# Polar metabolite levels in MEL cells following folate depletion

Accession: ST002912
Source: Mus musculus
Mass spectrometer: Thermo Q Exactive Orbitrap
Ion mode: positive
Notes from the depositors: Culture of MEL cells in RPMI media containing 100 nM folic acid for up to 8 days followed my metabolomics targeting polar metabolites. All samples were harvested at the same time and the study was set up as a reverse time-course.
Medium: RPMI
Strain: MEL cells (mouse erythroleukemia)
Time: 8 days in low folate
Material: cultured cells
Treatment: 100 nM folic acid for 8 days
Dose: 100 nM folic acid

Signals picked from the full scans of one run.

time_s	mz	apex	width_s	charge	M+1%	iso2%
543	114.055	2.7e6	16	-	-	-
543	146.165	2.7e6	32	-	-	-
543	74.096	2.5e6	20	-	-	-
543	94.062	1.8e6	14	-	-	-
543	132.071	1.2e6	11	-	-	-
543	386.168	9.1e5	9	-	-	-
543	132.060	8.2e5	7	-	-	-
545	129.066	1.6e7	11	1	4	-
548	156.077	1.1e7	9	-	-	-
548	217.129	3.4e6	14	1	9	-
548	230.096	1.5e6	16	-	-	-
550	174.040	1.5e6	34	-	-	-
550	237.108	8.7e5	16	-	-	-
551	348.070	9.4e6	11	1	10	2
552	131.053	2.6e6	7	-	-	-
554	146.092	7.7e6	14	-	-	-
554	235.634	9.1e5	9	-	-	-
554	130.043	8.3e5	16	-	-	-
556	332.561	4.5e6	9	2	29	-
557	664.116	4.7e7	14	1	24	5
557	123.055	5.2e6	14	1	6	-
557	73.790	1.6e6	14	-	-	-
557	686.097	1.6e6	14	1	28	-
557	73.789	9.6e5	14	-	-	-
559	104.107	3.3e7	20	1	5	-
559	169.058	5.9e6	14	1	7	-
559	147.082	3.0e6	11	-	-	-
559	130.054	1.5e6	14	-	-	-
559	147.124	1.3e6	16	-	-	-
561	147.070	4.7e6	11	-	-	-
561	101.071	3.8e6	11	-	-	-
561	130.045	1.5e6	11	-	-	-
561	147.030	1.2e6	11	-	-	-
564	147.076	7.0e8	18	1	6	1
564	130.050	2.4e8	18	1	5	1
564	84.044	1.6e7	16	1	4	-
564	148.073	5.1e6	18	1	5	-
564	102.055	1.4e6	18	-	-	-
566	141.018	7.4e6	9	-	-	-
566	147.066	9.5e5	11	-	-	-
